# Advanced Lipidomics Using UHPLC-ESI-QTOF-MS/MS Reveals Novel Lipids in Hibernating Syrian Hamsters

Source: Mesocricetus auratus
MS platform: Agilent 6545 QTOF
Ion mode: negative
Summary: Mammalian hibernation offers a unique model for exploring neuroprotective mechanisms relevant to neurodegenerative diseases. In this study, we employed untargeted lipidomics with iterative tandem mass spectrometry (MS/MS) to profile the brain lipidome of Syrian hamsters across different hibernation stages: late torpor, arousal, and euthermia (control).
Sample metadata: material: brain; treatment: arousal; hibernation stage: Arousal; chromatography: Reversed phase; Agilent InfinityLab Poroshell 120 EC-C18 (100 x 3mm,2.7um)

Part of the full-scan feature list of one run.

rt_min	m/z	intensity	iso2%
12.91	751.644	1.3e3	-
12.91	1034.859	1.3e3	-
12.92	997.012	2.1e3	-
12.92	808.739	1.7e3	-
12.92	186.112	8.0e2	-
12.92	139.005	7.7e2	-
12.92	404.970	7.2e2	-
12.93	1048.866	9.6e2	-
12.93	725.631	8.2e2	-
12.93	1022.850	8.8e2	-
12.93	811.713	7.2e2	-
12.94	551.008	3.1e3	-
12.94	835.702	1.5e3	-
12.94	753.715	9.1e2	-
12.94	305.055	8.7e2	-
12.94	714.651	7.9e2	-
12.94	139.022	7.8e2	-
12.95	340.329	8.4e2	-
12.95	788.688	7.8e2	-
12.95	503.206	7.4e2	-
12.96	785.698	2.5e3	-
12.96	741.672	1.5e3	-
12.96	806.987	1.1e3	-
12.96	720.686	7.2e2	-
12.97	758.677	1.6e3	46
12.97	722.700	1.0e3	-
12.97	709.687	8.5e2	-
12.97	582.370	7.9e2	-
12.98	750.696	9.1e2	-
12.98	708.684	8.0e2	-
12.98	751.701	7.5e2	-
12.99	1478.006	1.1e3	55
13.00	1456.025	1.9e3	50
13.00	876.812	1.2e3	-
13.00	483.310	7.2e2	-
13.02	280.977	1.1e3	-
13.02	715.973	7.3e2	-
13.03	721.634	3.0e3	18
13.03	747.649	1.9e3	-
13.03	860.768	9.3e2	-
13.04	470.300	9.4e2	-
13.07	510.350	8.2e2	-
13.08	739.645	1.7e3	-
13.08	509.020	9.8e2	-
13.08	822.753	8.4e2	-
13.08	185.117	7.4e2	-
13.09	765.659	2.2e3	-
13.09	238.073	8.2e2	-
13.09	498.992	8.1e2	-
13.10	521.529	4.0e3	-
13.10	583.244	9.5e2	-
13.11	940.954	7.8e2	-
13.12	752.712	4.0e3	15
13.12	447.269	1.9e3	-
13.12	729.674	9.6e2	-
13.12	860.924	8.1e2	-
13.12	430.016	7.5e2	-
13.13	173.080	7.3e2	-
13.13	796.738	3.6e3	18
13.13	755.688	8.6e2	-
13.14	764.712	1.7e3	-
13.14	470.300	9.0e2	-
13.14	772.693	8.1e2	-
13.15	799.714	1.3e3	-
13.16	1088.905	1.7e3	44
13.16	591.022	8.1e2	-
13.18	1036.874	1.0e3	-
13.20	304.046	1.2e3	-
13.20	720.589	7.4e2	-
13.21	529.272	1.3e3	-
13.21	483.305	7.5e2	-
13.22	186.112	8.3e2	-
13.23	115.919	4.8e3	-
13.23	611.275	9.6e2	-
13.23	704.986	7.4e2	-
13.23	1062.890	2.4e3	-
13.23	138.018	8.1e2	-
13.23	753.662	7.3e2	-
13.24	877.797	1.5e3	-
13.24	399.022	1.3e3	-
13.24	341.198	1.1e3	-
13.24	552.029	7.7e2	-
13.25	355.284	9.1e2	-
13.25	475.405	8.8e2	-
13.25	776.963	7.6e2	-
13.26	862.680	1.7e3	-
13.26	861.675	1.7e3	-
13.26	127.075	7.9e2	-
13.27	1051.944	8.5e2	-
13.27	1037.877	7.7e2	-
13.28	482.319	1.5e3	-
13.31	482.298	1.3e3	-
13.31	472.002	1.3e3	-
13.31	987.785	1.0e3	-
13.32	810.754	5.4e3	-
13.32	742.682	9.1e2	-
13.33	862.785	2.3e3	21
13.33	1013.801	1.8e3	26
13.33	769.703	1.4e3	-
13.33	785.665	1.1e3	-
